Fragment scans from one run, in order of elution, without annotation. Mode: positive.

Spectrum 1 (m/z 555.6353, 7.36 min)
414.2145	100
224.1279	73
201.1255	70
254.2257	68
177.1133	66
289.0736	65
301.2167	62
347.1977	62
552.3594	62
242.1194	61
419.2557	61
399.7301	60
124.0742	58
233.0915	58
243.1576	58
137.0761	56
346.2493	56
356.9104	56
230.9279	55
444.2660	55
152.0844	53
323.2015	53
553.3358	53
203.1054	52
229.1385	48
537.3172	48
548.3815	48
251.1333	47
333.1956	47
345.2098	47
361.2458	47
423.1700	47
439.0814	47
470.1403	47
223.1313	45
226.9514	45

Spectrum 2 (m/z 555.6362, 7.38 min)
365.1925	100
440.1781	76
143.1418	72
383.6735	65
474.3075	65
293.1909	64
245.1251	62
127.0613	59
225.2311	59
239.9694	59
178.0861	58
252.1393	58
262.1982	58
299.1276	58
349.2094	58
419.2451	58
359.2517	56
479.2075	56
539.3431	56
229.1594	55
251.1672	55
465.8317	55
494.5363	55
524.7778	55
156.0700	54
226.9452	54
390.2129	53
483.2882	53
203.1024	51
261.0880	51
414.2300	51
504.3309	51
510.2906	51
289.2154	50
292.1834	50
482.3046	50

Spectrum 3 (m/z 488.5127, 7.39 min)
279.1941	100
485.3210	55
192.1004	32
344.9138	32
141.1140	30
255.2193	30
169.1050	28
165.0690	27
167.0019	26
288.9245	26
202.0999	26
332.0741	26
450.2232	26
229.1212	25
217.0423	24
180.0188	23
236.1539	23
246.0885	23
468.5580	23
181.2354	22
141.1612	21
349.2503	21
479.6997	21
406.1713	21
139.1099	20
230.1090	20
248.0712	20
264.9048	20
331.2372	20
334.1838	20
109.0818	20
486.1089	20
121.0522	19
486.2756	19
310.0621	18
421.8855	18

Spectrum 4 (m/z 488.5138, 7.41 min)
279.1901	100
486.3241	47
485.3311	38
161.0574	21
455.3321	21
376.7484	20
368.1520	19
150.0934	19
420.2926	19
354.8903	18
303.9395	18
419.1677	18
481.2863	18
168.0523	18
237.1512	18
288.9186	18
485.4109	18
220.9311	17
257.1071	17
133.9815	17
185.1178	17
251.1921	17
263.0716	17
315.1751	17
422.9520	17
195.0935	16
485.3004	16
280.1956	15
350.1464	15
351.8983	15
442.1999	15
486.7970	15
204.9463	15
418.8622	15
157.0954	15
173.1505	15

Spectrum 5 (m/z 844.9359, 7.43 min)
722.3710	100
452.2153	67
769.4566	50
706.3825	46
723.3714	34
597.3205	27
724.3929	23
717.3898	22
430.7488	21
770.4449	21
583.3044	19
470.2299	17
699.4167	16
484.2058	16
828.8066	16
287.1679	14
474.7786	14
149.0981	14
226.9537	14
248.1112	14
843.3974	14
302.1797	14
471.3083	13
522.3046	13
361.2558	13
474.3019	13
627.3815	13
706.4584	13
795.0838	13
810.9084	13
843.3433	13
381.2330	13
452.4663	13
526.2906	13
583.6229	13
90.9734	12

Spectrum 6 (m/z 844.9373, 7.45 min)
722.3727	100
452.2188	78
723.3762	74
769.4489	60
706.3804	51
470.2258	37
770.4712	33
288.1566	32
706.4261	31
415.2582	31
627.3763	26
598.3326	25
741.4614	23
597.3367	23
568.8940	22
742.4685	22

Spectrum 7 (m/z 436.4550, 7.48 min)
427.2172	100
427.7182	42
428.2183	39
278.0981	22
428.7133	14
154.0297	9
263.1350	9
279.1049	9
357.6688	9
414.3336	9
434.2885	9
141.0250	9
181.0526	8
417.2238	8
232.1143	7
358.1312	7
393.2906	7
333.2013	7
427.9368	7
233.0539	7
152.1057	7
183.1817	7
376.2226	6
178.0695	6
260.1171	6
387.2538	6
433.2973	6
183.1063	6
246.1343	6
294.2228	6
358.6630	6
367.2775	6
385.2362	6
427.0483	6
160.0728	6
270.1524	6

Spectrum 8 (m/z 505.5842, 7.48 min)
447.2711	100
448.2755	35
226.1029	29
288.1056	29
385.2879	28
441.7179	27
166.0924	27
471.3077	27
209.1107	26
107.9746	25
315.0754	24
164.1087	23
270.0740	23
437.1388	23
487.7577	23
235.0967	22
280.8810	22
289.1736	21
295.1996	21
334.2589	21
335.2236	21
423.7902	20
478.2854	20
488.2939	20
503.3506	20
356.7921	19
445.1112	19
448.3112	19
153.0519	19
193.0836	19
371.1653	19
432.8773	19
467.2774	19
346.7772	18
457.3965	18
459.2450	18

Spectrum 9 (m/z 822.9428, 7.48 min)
311.2342	100
500.3124	80
242.1707	75
228.1605	53
373.2130	46
194.1157	40
100.1105	39
297.2150	36
243.1789	34
212.1370	29
298.2112	27
312.2368	26
501.3211	25
486.2893	24
534.3027	24
485.3205	23
748.4792	23
472.3578	22
473.3312	22
131.0794	22
343.2223	22
422.9183	22
510.3650	22
557.3244	22
519.3618	21
389.2491	21
565.2648	21
653.9829	21
291.2410	20
779.1753	20
166.1219	20
184.1329	20
597.3614	20
778.0872	20
423.2743	19
592.3199	19

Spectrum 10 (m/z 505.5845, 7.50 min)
447.2746	100
191.0998	83
335.2278	70
293.2133	68
393.7322	64
467.2819	63
421.2380	59
235.0886	57
437.2382	56
128.1394	55
291.0914	54
393.2113	54
399.1830	54
140.0659	53
245.1675	53
253.2164	53
427.6936	53
495.2375	53
359.2625	52
448.0453	52
145.0636	51
327.1962	51
458.2219	51
479.6843	51
339.2749	49
193.0834	48
261.0867	48
360.2574	48
338.2203	47
436.3899	47
164.1085	46
296.1230	46
271.1734	45
337.2734	45
426.2055	45
503.2057	45

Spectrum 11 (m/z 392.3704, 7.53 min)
334.1992	100
221.1521	81
335.2022	54
222.1515	17
164.0779	16
267.1632	15
351.1472	14
164.9225	13
137.0613	13
356.1799	13
151.0988	12
251.0430	12
308.1845	12
334.0039	12
386.6623	12
191.9296	11
295.2129	11
303.1811	11
145.1019	11
357.1927	11
321.1854	11
284.1946	11
348.3085	11
149.0235	10
182.1033	10
351.1733	10
208.0962	10
161.1300	9
321.2282	9
313.1725	7

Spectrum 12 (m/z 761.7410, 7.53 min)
392.1595	100
394.1561	44
221.1527	27
393.1623	21
334.1999	20
356.1786	7
395.1597	7

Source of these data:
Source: Cyanobacteria
MS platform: maXis
Preparation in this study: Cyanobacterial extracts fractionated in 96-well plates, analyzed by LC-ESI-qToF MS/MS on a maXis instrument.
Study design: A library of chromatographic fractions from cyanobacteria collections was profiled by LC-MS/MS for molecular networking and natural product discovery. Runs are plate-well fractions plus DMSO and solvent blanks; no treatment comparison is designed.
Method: LC-ESI-qToF MS/MS, maXis
Dataset: Cyanobacteria
